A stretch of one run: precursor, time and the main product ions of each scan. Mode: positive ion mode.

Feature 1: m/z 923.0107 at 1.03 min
(236.961,113)
(247.935,115)
(250.917,106)
(321.930,207)
(339.938,103)
(341.933,105)
(433.946,150)
(453.949,127)
(545.964,139)
(565.957,318)
(566.958,89)
(657.968,158)
(675.985,106)
(677.975,509)
(678.972,84)
(789.985,867)
(790.996,124)
(923.011,1000)

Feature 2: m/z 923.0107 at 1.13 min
(319.932,135)
(321.928,220)
(341.939,91)
(431.943,121)
(433.945,112)
(451.951,93)
(453.946,138)
(545.957,120)
(563.968,100)
(565.956,409)
(655.962,104)
(657.969,96)
(675.974,103)
(677.972,635)
(678.975,123)
(789.986,767)
(790.986,142)
(923.007,1000)

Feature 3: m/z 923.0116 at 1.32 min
(247.934,73)
(319.933,121)
(321.928,227)
(341.933,144)
(433.944,127)
(451.948,99)
(453.947,130)
(543.955,76)
(545.957,163)
(565.957,342)
(566.954,90)
(657.961,144)
(675.968,74)
(677.975,606)
(678.974,146)
(789.986,847)
(790.986,149)
(923.009,1000)

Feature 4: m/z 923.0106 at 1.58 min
(319.937,80)
(321.931,221)
(341.935,140)
(433.944,141)
(453.951,186)
(454.934,66)
(543.961,94)
(545.950,97)
(563.965,103)
(565.963,351)
(566.955,98)
(657.963,183)
(675.990,69)
(677.974,624)
(678.971,142)
(789.990,1000)
(790.991,147)
(923.010,995)

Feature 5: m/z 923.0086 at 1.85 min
(250.911,92)
(319.937,85)
(321.928,230)
(341.935,92)
(411.937,75)
(433.937,107)
(453.946,254)
(543.953,138)
(545.963,124)
(565.960,352)
(566.948,82)
(657.966,116)
(677.975,596)
(678.966,173)
(789.987,868)
(790.988,159)
(807.986,78)
(923.013,1000)

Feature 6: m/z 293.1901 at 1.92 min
(123.115,308)
(126.052,145)
(143.093,627)
(144.084,108)
(145.048,620)
(156.104,141)
(159.065,157)
(169.098,151)
(170.103,125)
(184.135,206)
(202.108,1000)
(203.111,143)
(216.121,475)
(227.138,192)
(245.150,367)
(246.147,125)
(250.152,133)
(284.186,169)

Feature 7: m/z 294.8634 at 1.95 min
(123.117,211)
(143.095,248)
(145.049,510)
(156.101,123)
(159.063,122)
(167.036,56)
(184.131,86)
(193.140,247)
(202.109,1000)
(203.114,166)
(208.959,50)
(216.124,475)
(217.123,60)
(227.140,73)
(228.119,83)
(242.137,159)
(245.149,97)
(284.184,104)

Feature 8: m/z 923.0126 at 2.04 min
(250.912,76)
(319.934,135)
(321.929,211)
(339.934,87)
(341.935,100)
(433.945,91)
(451.946,103)
(453.947,157)
(545.948,99)
(563.969,98)
(565.956,306)
(657.971,84)
(675.980,84)
(677.977,560)
(678.969,114)
(789.987,1000)
(790.993,120)
(923.011,902)

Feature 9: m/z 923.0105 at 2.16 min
(319.933,115)
(321.925,185)
(339.947,92)
(341.933,131)
(431.943,99)
(433.938,191)
(451.951,130)
(453.946,186)
(545.955,97)
(563.963,92)
(565.961,384)
(657.971,97)
(675.974,122)
(677.978,715)
(678.970,123)
(789.992,916)
(790.992,138)
(923.011,1000)

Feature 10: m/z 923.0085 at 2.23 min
(250.916,102)
(319.938,127)
(321.929,168)
(341.936,136)
(431.947,150)
(433.938,125)
(453.946,236)
(454.940,69)
(543.955,86)
(545.962,126)
(565.959,389)
(566.956,91)
(657.966,175)
(677.976,755)
(678.974,146)
(789.989,953)
(790.996,180)
(923.015,1000)

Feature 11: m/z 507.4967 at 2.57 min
(261.110,69)
(266.174,97)
(383.037,45)
(406.233,46)
(450.231,44)
(451.221,41)
(453.762,48)
(456.252,159)
(469.245,53)
(472.243,57)
(474.262,359)
(475.263,58)
(486.256,102)
(487.262,95)
(488.295,70)
(490.247,48)
(504.263,1000)
(505.268,660)

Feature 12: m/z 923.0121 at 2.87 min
(250.914,88)
(319.940,116)
(321.930,238)
(330.965,89)
(341.937,126)
(431.949,101)
(433.944,177)
(453.953,154)
(454.940,100)
(543.959,95)
(545.959,105)
(565.964,256)
(657.980,141)
(677.977,725)
(678.970,149)
(789.987,860)
(790.982,121)
(923.016,1000)

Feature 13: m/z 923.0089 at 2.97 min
(229.922,65)
(319.930,101)
(321.928,303)
(433.943,105)
(451.944,98)
(453.947,237)
(454.928,118)
(543.953,77)
(545.957,149)
(563.982,71)
(565.959,341)
(566.944,87)
(657.973,117)
(675.973,128)
(677.975,535)
(789.987,1000)
(790.983,196)
(923.010,846)

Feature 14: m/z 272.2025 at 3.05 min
(158.191,13)
(159.070,89)
(160.073,13)
(172.077,31)
(173.083,10)
(184.079,16)
(185.086,20)
(186.090,9)
(270.187,184)
(270.318,161)
(272.202,1000)

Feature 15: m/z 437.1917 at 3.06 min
(202.111,225)
(302.196,120)
(317.174,76)
(325.366,80)
(346.962,90)
(391.141,54)
(393.031,86)
(437.192,1000)

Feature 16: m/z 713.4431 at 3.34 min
(244.129,6)
(271.153,6)
(287.146,12)
(357.122,6)
(358.146,6)
(407.184,8)
(431.685,9)
(463.246,18)
(471.252,8)
(473.112,7)
(479.263,7)
(507.297,5)
(508.294,6)
(520.849,6)
(602.238,10)
(641.359,9)
(711.390,9)
(713.444,1000)

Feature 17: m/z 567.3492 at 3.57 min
(564.362,46)
(565.332,1000)
(567.344,152)

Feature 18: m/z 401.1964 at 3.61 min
(194.965,96)
(212.973,51)
(266.987,123)
(267.081,94)
(285.004,84)
(381.155,88)
(399.308,323)
(401.196,1000)

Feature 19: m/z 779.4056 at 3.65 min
(630.119,40)
(693.992,79)
(708.493,38)
(709.495,48)
(777.533,1000)

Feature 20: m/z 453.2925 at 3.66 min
(135.114,68)
(207.075,65)
(359.246,69)
(363.159,44)
(430.199,40)
(450.287,92)
(450.775,44)
(451.218,94)
(453.293,1000)

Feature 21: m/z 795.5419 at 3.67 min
(341.133,11)
(355.264,12)
(462.264,14)
(551.767,10)
(755.494,12)
(793.603,7)
(795.543,1000)

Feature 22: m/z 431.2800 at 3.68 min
(428.279,32)
(429.316,1000)
(431.280,223)

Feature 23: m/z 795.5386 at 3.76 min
(178.971,34)
(481.255,42)
(504.720,52)
(795.542,1000)

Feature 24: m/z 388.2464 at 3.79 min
(134.101,19)
(148.115,17)
(149.102,14)
(167.112,35)
(176.109,41)
(184.139,12)
(194.119,83)
(212.132,22)
(213.124,15)
(216.100,15)
(276.122,185)
(277.129,21)
(328.227,57)
(385.286,22)
(386.314,17)
(388.245,1000)

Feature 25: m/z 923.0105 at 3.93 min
(250.912,111)
(317.937,93)
(319.924,153)
(321.931,210)
(341.927,167)
(411.951,95)
(431.933,134)
(433.934,210)
(453.948,221)
(454.935,123)
(543.953,151)
(565.960,365)
(657.971,176)
(677.970,656)
(678.964,190)
(789.984,891)
(790.992,215)
(923.005,1000)

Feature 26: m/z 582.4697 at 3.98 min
(123.117,57)
(310.303,23)
(311.297,366)
(312.298,111)
(313.297,25)
(328.322,47)
(337.996,39)
(368.351,1000)
(369.362,215)
(370.346,85)
(394.368,118)
(450.431,34)
(468.287,29)
(484.771,34)
(527.776,35)
(579.324,66)
(580.328,26)
(582.464,117)

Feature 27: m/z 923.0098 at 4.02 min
(320.913,80)
(321.932,297)
(339.941,119)
(341.931,106)
(431.948,136)
(433.948,144)
(451.950,82)
(453.952,192)
(545.954,141)
(565.957,358)
(566.947,104)
(675.989,84)
(676.978,90)
(677.977,651)
(678.973,172)
(789.990,1000)
(790.984,230)
(923.011,901)

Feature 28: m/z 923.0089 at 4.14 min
(247.943,106)
(319.937,94)
(321.927,275)
(339.941,114)
(341.935,104)
(433.942,279)
(451.951,109)
(453.951,168)
(454.924,145)
(545.953,104)
(565.962,431)
(566.936,95)
(657.967,159)
(677.976,702)
(678.974,91)
(789.989,835)
(790.985,154)
(923.008,1000)

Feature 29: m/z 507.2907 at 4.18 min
(161.060,96)
(169.086,66)
(179.071,127)
(197.078,267)
(236.128,114)
(253.156,55)
(327.866,53)
(387.234,51)
(392.206,138)
(393.197,108)
(395.191,51)
(436.307,54)
(444.310,141)
(447.272,95)
(463.192,53)
(504.329,1000)
(505.332,298)
(507.294,641)

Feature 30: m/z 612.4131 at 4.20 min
(212.120,195)
(305.182,39)
(340.210,70)
(475.274,54)
(527.366,51)
(554.387,79)
(606.335,39)
(609.353,56)
(609.807,36)
(610.378,59)
(612.412,1000)

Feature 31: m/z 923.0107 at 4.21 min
(250.917,103)
(319.933,82)
(321.928,290)
(341.933,108)
(433.948,78)
(453.951,128)
(454.926,83)
(545.956,219)
(563.969,86)
(565.965,404)
(657.971,167)
(675.977,89)
(677.977,588)
(678.973,119)
(789.987,1000)
(790.985,127)
(808.016,74)
(923.011,904)

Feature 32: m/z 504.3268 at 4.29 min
(190.127,28)
(216.104,37)
(236.136,59)
(254.139,56)
(305.171,63)
(332.189,62)
(333.181,27)
(390.184,30)
(392.206,101)
(393.197,21)
(442.295,41)
(443.296,30)
(444.310,219)
(445.307,94)
(447.260,37)
(501.357,34)
(502.313,88)
(504.327,1000)

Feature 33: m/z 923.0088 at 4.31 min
(229.924,107)
(319.939,152)
(321.931,160)
(341.932,116)
(433.939,219)
(451.944,118)
(453.954,135)
(454.933,122)
(543.955,172)
(545.959,113)
(563.957,133)
(565.958,385)
(657.968,96)
(677.979,698)
(678.979,146)
(789.993,911)
(790.999,191)
(923.013,1000)

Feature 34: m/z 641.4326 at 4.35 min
(310.995,14)
(335.213,14)
(421.151,13)
(541.305,13)
(545.377,15)
(549.334,15)
(638.401,9)
(639.390,15)
(641.434,1000)

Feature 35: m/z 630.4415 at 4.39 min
(157.107,117)
(335.205,82)
(389.254,68)
(421.142,75)
(447.305,75)
(497.044,68)
(505.338,113)
(515.377,61)
(520.290,70)
(567.367,43)
(627.279,68)
(628.112,96)
(628.409,896)
(628.753,59)
(628.909,1000)

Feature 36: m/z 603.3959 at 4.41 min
(228.138,133)
(246.152,350)
(247.148,118)
(274.150,331)
(275.145,133)
(292.155,823)
(293.157,181)
(310.161,175)
(370.194,308)
(374.167,131)
(426.259,129)
(430.217,595)
(482.324,352)
(486.278,171)
(490.242,175)
(542.343,1000)
(543.348,224)
(544.345,125)

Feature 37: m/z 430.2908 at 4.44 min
(244.086,11)
(318.170,185)
(319.174,56)
(320.181,23)
(374.226,22)
(391.272,10)
(427.337,47)
(428.334,26)
(430.294,1000)

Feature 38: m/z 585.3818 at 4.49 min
(251.128,81)
(266.145,122)
(271.181,135)
(309.130,177)
(317.187,137)
(329.194,94)
(361.227,109)
(363.161,62)
(376.466,100)
(388.242,88)
(421.255,1000)
(422.258,214)
(427.301,81)
(456.354,66)
(516.327,96)
(582.388,83)
(583.409,598)
(585.382,284)

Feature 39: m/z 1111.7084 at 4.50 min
(565.423,42)
(567.349,1000)
(568.352,323)
(569.351,142)

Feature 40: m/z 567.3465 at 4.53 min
(179.077,19)
(235.137,19)
(265.064,24)
(317.186,18)
(331.247,14)
(344.237,18)
(377.202,14)
(452.260,24)
(456.234,15)
(457.263,12)
(489.326,14)
(496.285,17)
(497.291,12)
(519.158,19)
(551.518,22)
(564.397,14)
(565.415,122)
(567.347,1000)

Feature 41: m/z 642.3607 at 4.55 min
(123.120,31)
(150.126,33)
(155.031,68)
(277.140,98)
(278.142,22)
(388.213,1000)
(389.218,209)
(390.217,120)
(391.219,21)
(441.206,44)
(472.270,59)
(497.277,228)
(502.242,45)
(519.260,28)
(532.286,46)
(584.392,37)
(642.367,230)

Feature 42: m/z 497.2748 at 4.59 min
(285.063,15)
(385.152,14)
(386.157,12)
(441.213,248)
(442.221,75)
(444.669,13)
(495.333,9)
(497.280,1000)

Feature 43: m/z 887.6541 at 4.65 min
(347.061,39)
(439.155,46)
(496.214,42)
(519.251,153)
(533.270,62)
(551.279,97)
(567.768,60)
(645.389,65)
(646.391,144)
(663.407,355)
(664.412,135)
(719.472,45)
(775.538,439)
(776.538,226)
(777.534,53)
(827.497,43)
(884.604,66)
(887.661,1000)

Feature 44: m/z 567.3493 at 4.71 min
(279.195,67)
(284.293,37)
(329.160,52)
(564.368,35)
(565.411,104)
(567.348,1000)

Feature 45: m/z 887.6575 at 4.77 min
(421.147,33)
(439.163,40)
(451.225,47)
(520.279,31)
(533.264,70)
(551.285,128)
(552.281,50)
(554.295,30)
(607.341,33)
(645.392,48)
(663.407,218)
(664.409,91)
(702.453,49)
(775.532,413)
(776.539,129)
(777.560,31)
(804.173,36)
(887.656,1000)

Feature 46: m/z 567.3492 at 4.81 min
(277.181,59)
(295.169,38)
(327.158,55)
(329.173,117)
(365.343,46)
(380.832,49)
(385.266,37)
(399.168,31)
(565.428,70)
(567.346,1000)

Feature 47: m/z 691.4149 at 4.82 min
(227.142,37)
(329.196,38)
(364.167,25)
(391.256,27)
(447.287,44)
(448.312,26)
(479.276,33)
(621.435,25)
(679.457,56)
(687.564,24)
(689.433,42)
(691.418,1000)

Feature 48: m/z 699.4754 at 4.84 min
(311.281,36)
(385.239,60)
(497.316,30)
(567.351,37)
(632.420,19)
(649.841,30)
(655.372,19)
(667.357,21)
(683.814,30)
(696.465,41)
(696.656,26)
(697.421,25)
(697.651,23)
(699.477,1000)

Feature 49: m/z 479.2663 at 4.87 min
(135.085,75)
(302.189,71)
(364.191,54)
(419.313,94)
(421.333,56)
(435.270,66)
(437.269,49)
(438.291,45)
(439.330,89)
(440.323,52)
(463.468,68)
(475.323,45)
(476.332,50)
(477.311,162)
(479.268,1000)

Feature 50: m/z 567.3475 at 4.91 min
(258.133,239)
(277.179,279)
(278.187,76)
(280.113,80)
(280.209,57)
(327.162,264)
(329.178,77)
(370.258,152)
(392.240,105)
(452.264,57)
(482.384,130)
(501.704,60)
(504.368,79)
(505.372,97)
(525.313,77)
(564.390,245)
(565.414,140)
(567.351,1000)

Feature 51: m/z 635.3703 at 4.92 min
(205.082,166)
(233.083,275)
(251.093,723)
(269.102,292)
(307.152,217)
(403.212,209)
(404.204,178)
(460.263,389)
(461.268,146)
(515.334,179)
(519.299,140)
(572.384,424)
(573.384,168)
(575.352,876)
(576.364,256)
(632.415,548)
(633.419,531)
(635.376,1000)

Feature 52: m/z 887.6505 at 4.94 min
(440.159,27)
(533.269,65)
(549.330,32)
(551.291,106)
(552.277,42)
(567.352,39)
(589.356,36)
(590.334,35)
(607.349,33)
(645.405,27)
(663.409,221)
(664.408,65)
(775.534,294)
(776.532,109)
(777.533,39)
(778.533,30)
(885.524,31)
(887.660,1000)

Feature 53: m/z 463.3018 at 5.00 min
(264.193,6)
(351.179,191)
(352.187,31)
(407.236,20)
(408.242,7)
(437.693,6)
(460.333,9)
(463.302,1000)

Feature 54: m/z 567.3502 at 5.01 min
(157.097,191)
(220.182,107)
(277.179,437)
(280.114,129)
(307.203,245)
(327.163,320)
(329.174,185)
(348.246,119)
(363.268,1000)
(364.267,137)
(392.244,95)
(482.361,107)
(504.340,109)
(511.263,105)
(513.371,159)
(564.368,153)
(565.375,131)
(567.354,964)

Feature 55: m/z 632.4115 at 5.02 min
(150.130,130)
(233.081,61)
(293.184,75)
(305.151,56)
(308.154,68)
(344.189,61)
(391.279,80)
(392.273,55)
(458.252,76)
(520.270,56)
(570.388,90)
(571.380,78)
(572.397,155)
(573.397,94)
(628.424,56)
(629.419,98)
(630.400,228)
(632.410,1000)

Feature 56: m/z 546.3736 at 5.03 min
(162.992,28)
(165.054,62)
(183.066,97)
(225.082,44)
(281.141,33)
(377.195,83)
(378.201,37)
(432.233,96)
(433.245,40)
(434.248,237)
(435.258,40)
(437.209,95)
(489.317,171)
(490.314,40)
(491.325,32)
(543.417,172)
(544.365,257)
(546.375,1000)

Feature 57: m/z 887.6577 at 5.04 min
(267.164,18)
(439.160,55)
(463.297,27)
(477.215,29)
(533.257,76)
(551.281,119)
(552.277,52)
(602.353,27)
(607.341,29)
(645.388,55)
(663.402,149)
(664.412,61)
(665.414,34)
(775.535,215)
(776.536,146)
(777.536,31)
(868.387,23)
(887.654,1000)

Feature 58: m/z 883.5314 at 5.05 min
(303.320,123)
(381.196,107)
(459.236,127)
(463.309,110)
(465.312,143)
(533.275,393)
(551.282,286)
(567.352,104)
(581.721,146)
(599.361,104)
(602.365,123)
(663.405,536)
(701.462,107)
(775.528,1000)
(776.548,162)
(829.111,143)
(879.594,120)
(883.540,351)

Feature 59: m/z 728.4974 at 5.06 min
(150.133,33)
(300.160,46)
(306.170,60)
(324.195,28)
(346.165,91)
(364.181,61)
(420.249,32)
(609.079,33)
(610.401,31)
(618.330,46)
(670.431,203)
(671.438,85)
(672.430,54)
(685.436,71)
(725.466,44)
(726.437,31)
(726.923,43)
(728.500,1000)

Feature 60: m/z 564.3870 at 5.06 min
(169.092,247)
(179.077,281)
(197.084,404)
(199.096,258)
(226.959,230)
(239.092,247)
(307.218,236)
(349.186,253)
(370.257,427)
(391.213,489)
(451.229,258)
(503.335,1000)
(504.364,292)
(505.353,314)
(552.831,213)
(561.374,607)
(562.415,208)
(562.692,225)

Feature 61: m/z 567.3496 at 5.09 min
(150.127,82)
(153.088,42)
(181.085,66)
(199.099,52)
(201.131,34)
(264.203,47)
(277.172,80)
(329.180,47)
(330.075,42)
(363.272,63)
(452.244,38)
(504.336,113)
(506.349,62)
(550.555,42)
(563.341,40)
(564.353,177)
(565.368,235)
(567.356,1000)

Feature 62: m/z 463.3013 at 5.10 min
(239.053,94)
(250.166,46)
(349.263,52)
(351.181,207)
(352.189,110)
(407.200,59)
(421.258,48)
(427.315,39)
(460.339,68)
(461.341,133)
(463.304,1000)

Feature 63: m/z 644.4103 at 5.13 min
(234.150,150)
(260.137,84)
(280.155,136)
(302.140,108)
(320.150,137)
(472.269,282)
(473.269,130)
(474.287,141)
(477.317,173)
(478.318,94)
(532.294,140)
(534.300,291)
(584.391,490)
(585.391,266)
(586.409,331)
(587.415,117)
(642.429,727)
(644.417,1000)

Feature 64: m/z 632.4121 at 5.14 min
(220.128,453)
(248.124,867)
(266.139,977)
(267.149,453)
(284.148,1000)
(293.170,744)
(319.196,285)
(357.249,262)
(379.207,436)
(417.298,326)
(460.263,343)
(477.324,535)
(478.317,517)
(491.356,244)
(563.348,262)
(564.353,326)
(572.398,267)
(630.404,244)

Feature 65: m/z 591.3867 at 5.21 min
(136.111,284)
(350.258,34)
(367.129,125)
(461.248,97)
(462.259,32)
(477.312,71)
(479.256,276)
(480.269,97)
(517.301,31)
(551.444,34)
(587.395,37)
(588.409,85)
(589.409,78)
(589.863,44)
(591.387,1000)

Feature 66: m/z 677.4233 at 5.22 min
(233.088,68)
(251.016,69)
(365.190,71)
(393.151,77)
(477.315,319)
(505.275,362)
(506.280,167)
(507.277,81)
(547.279,79)
(562.337,121)
(565.290,109)
(566.291,90)
(617.391,515)
(618.403,225)
(660.484,69)
(674.455,251)
(675.451,203)
(677.427,1000)

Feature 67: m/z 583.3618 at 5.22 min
(150.127,42)
(311.287,21)
(329.242,16)
(343.154,18)
(379.253,22)
(401.191,57)
(402.188,18)
(415.179,45)
(497.272,98)
(498.265,30)
(519.280,16)
(579.428,16)
(580.474,17)
(581.445,43)
(583.362,1000)

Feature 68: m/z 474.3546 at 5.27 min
(153.057,45)
(171.066,28)
(248.090,23)
(249.075,34)
(253.067,19)
(305.135,99)
(306.134,30)
(360.213,83)
(361.194,241)
(362.224,171)
(363.230,41)
(365.191,93)
(366.187,16)
(413.262,15)
(417.264,47)
(418.264,14)
(472.337,94)
(474.354,1000)

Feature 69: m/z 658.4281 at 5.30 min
(228.140,38)
(246.151,131)
(247.138,45)
(256.135,74)
(274.143,138)
(292.154,224)
(310.165,72)
(314.135,50)
(374.158,69)
(426.259,124)
(486.279,224)
(487.287,69)
(538.383,84)
(546.301,162)
(547.305,57)
(598.402,278)
(599.409,127)
(658.425,1000)

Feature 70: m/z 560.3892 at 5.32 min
(236.125,71)
(256.134,57)
(334.136,54)
(336.147,58)
(386.230,137)
(388.244,64)
(391.284,65)
(446.249,161)
(448.269,182)
(449.277,53)
(498.366,138)
(499.360,151)
(500.373,71)
(501.358,107)
(517.502,58)
(557.436,1000)
(558.406,251)
(560.390,385)

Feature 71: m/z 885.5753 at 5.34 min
(335.225,64)
(421.125,56)
(431.179,1000)
(432.187,281)
(486.349,102)
(487.360,77)
(515.326,245)
(516.329,95)
(533.273,122)
(551.282,162)
(552.291,56)
(553.281,54)
(663.403,331)
(775.529,438)
(776.542,233)
(777.547,63)
(882.597,116)
(883.603,87)

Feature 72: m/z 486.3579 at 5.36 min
(262.108,28)
(374.231,277)
(375.235,51)
(376.238,6)
(445.325,15)
(483.298,10)
(484.476,6)
(486.357,1000)

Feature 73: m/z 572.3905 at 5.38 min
(150.127,406)
(151.133,63)
(248.128,130)
(249.131,33)
(266.143,77)
(288.117,72)
(317.171,32)
(331.247,43)
(348.143,53)
(400.243,151)
(401.248,53)
(460.262,226)
(461.274,73)
(512.365,160)
(513.368,77)
(514.379,39)
(569.473,28)
(572.390,1000)

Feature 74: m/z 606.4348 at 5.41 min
(150.128,296)
(217.123,61)
(235.131,76)
(258.154,237)
(276.161,444)
(277.167,84)
(281.099,58)
(322.167,276)
(336.180,242)
(337.185,61)
(364.243,172)
(382.186,62)
(392.244,76)
(393.229,58)
(434.287,126)
(494.307,296)
(495.311,96)
(606.433,1000)

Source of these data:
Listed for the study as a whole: unidentified soil organisms, unidentified plant colonizing microorganisms
Instrument: micrOTOF-Q II
Preparation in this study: Swabs soaked in ethyl acetate used to sample plant surfaces and soil; extracts analysed by LC-MS on a micrOTOF-Q II.
Extract: ethyl acetate
Study: Tomato Plant 3D Swabs with controls
MassIVE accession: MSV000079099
